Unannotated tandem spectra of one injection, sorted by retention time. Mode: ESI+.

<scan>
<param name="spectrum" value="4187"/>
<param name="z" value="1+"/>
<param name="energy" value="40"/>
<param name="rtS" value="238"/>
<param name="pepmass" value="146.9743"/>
<productMz>54.4768 55.6138 56.4383 62.3766 76.7026 90.9480 101.0809 117.1639 120.5612 142.6736</productMz>
<intensity>4739 5967 4934 8184 5288 10000 5054 5156 4941 5117</intensity>
</scan>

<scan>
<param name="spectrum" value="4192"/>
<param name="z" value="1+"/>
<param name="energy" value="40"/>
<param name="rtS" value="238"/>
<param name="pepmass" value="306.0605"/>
<productMz>174.0387</productMz>
<intensity>10000</intensity>
</scan>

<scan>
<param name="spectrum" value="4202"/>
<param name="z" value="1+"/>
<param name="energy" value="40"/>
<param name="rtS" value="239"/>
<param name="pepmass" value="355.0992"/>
<productMz>73.0470 91.0579 181.1526 195.0455 300.9446 300.9771 355.1031</productMz>
<intensity>4565 5854 4988 5537 7104 7861 10000</intensity>
</scan>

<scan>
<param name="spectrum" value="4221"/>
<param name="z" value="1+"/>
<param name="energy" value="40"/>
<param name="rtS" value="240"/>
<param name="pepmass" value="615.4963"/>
<productMz>152.1065 216.1197 245.8705 300.9752 452.7360 509.5555 529.2449 615.4915</productMz>
<intensity>1327 10000 1192 2216 1272 1161 1203 9263</intensity>
</scan>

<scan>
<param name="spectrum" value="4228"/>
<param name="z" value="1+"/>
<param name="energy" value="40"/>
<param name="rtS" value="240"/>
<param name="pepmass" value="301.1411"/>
<productMz>84.9603 145.0604 258.0533 273.0270 286.0459</productMz>
<intensity>4745 4415 7713 10000 4700</intensity>
</scan>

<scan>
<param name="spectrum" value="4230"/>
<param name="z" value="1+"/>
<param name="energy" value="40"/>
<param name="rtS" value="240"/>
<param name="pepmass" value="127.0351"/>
<productMz>69.0344 71.0026 105.0041 116.9670 117.0399 125.0725</productMz>
<intensity>6098 4527 5480 4848 10000 4289</intensity>
</scan>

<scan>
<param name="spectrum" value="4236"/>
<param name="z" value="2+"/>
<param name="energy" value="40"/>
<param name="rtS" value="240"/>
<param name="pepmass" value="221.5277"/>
<productMz>58.0659 59.0690 72.9375 74.0606 90.9480 104.1074 105.9346 111.0808 130.0648 132.0444 148.0758 157.0762 158.0603 160.0756 175.0870 175.9766 203.0820</productMz>
<intensity>10000 327 324 391 303 1419 307 377 616 453 697 469 955 493 1596 387 329</intensity>
</scan>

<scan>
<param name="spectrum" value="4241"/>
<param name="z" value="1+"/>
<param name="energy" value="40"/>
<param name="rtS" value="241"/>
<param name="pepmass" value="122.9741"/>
<productMz>94.9442 95.0495</productMz>
<intensity>5801 10000</intensity>
</scan>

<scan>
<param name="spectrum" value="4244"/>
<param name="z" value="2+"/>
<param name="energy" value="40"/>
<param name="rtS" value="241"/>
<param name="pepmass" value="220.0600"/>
<productMz>55.9351 58.0658 72.0812 72.9378 90.9483 102.9486 107.9508 117.9347 118.9428 125.9608 130.9798 134.9747 135.9456 136.9530 144.9583 146.0599 153.9559 158.0605 159.9458 160.9911 161.0825 162.9686 174.1135 174.9015 175.0874 177.9561 179.0004 183.9131 192.9121 202.8962 208.8861 215.8245 215.8514 217.9876 220.0596 300.9705</productMz>
<intensity>1972 3885 1935 1980 2088 1127 1107 1072 5148 1086 1328 1042 6986 3765 1011 1139 4855 1127 1907 1116 2503 1130 1850 1685 2043 10000 2216 1243 1230 1904 1181 4086 4432 1418 8814 2664</intensity>
</scan>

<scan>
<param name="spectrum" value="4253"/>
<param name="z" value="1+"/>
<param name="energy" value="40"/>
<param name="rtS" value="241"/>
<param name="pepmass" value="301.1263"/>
<productMz>55.9351 219.9503 258.0519 272.8572 286.0464</productMz>
<intensity>2666 10000 4193 2002 3887</intensity>
</scan>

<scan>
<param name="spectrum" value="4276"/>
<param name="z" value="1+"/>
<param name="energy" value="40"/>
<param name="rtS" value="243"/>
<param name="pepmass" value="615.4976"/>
<productMz>215.9932 216.0199 276.8333 277.8957 300.9622 447.0357 615.4929</productMz>
<intensity>6089 5737 1166 1145 3445 1449 10000</intensity>
</scan>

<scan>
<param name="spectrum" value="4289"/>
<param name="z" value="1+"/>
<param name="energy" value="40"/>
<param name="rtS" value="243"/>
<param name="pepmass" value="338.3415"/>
<productMz>57.0704 69.0706 218.8686 219.8672 249.7375 300.9696 310.8550 338.3425</productMz>
<intensity>4297 3828 5825 5898 4539 5410 4197 10000</intensity>
</scan>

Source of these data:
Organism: Triticum aestivum
Instrument: Thermo Q Exactive HF-X Orbitrap
Strain: Zhoumai 22
Extract: 80% methanol
Material: grain
Method: positive polarity, C18
Run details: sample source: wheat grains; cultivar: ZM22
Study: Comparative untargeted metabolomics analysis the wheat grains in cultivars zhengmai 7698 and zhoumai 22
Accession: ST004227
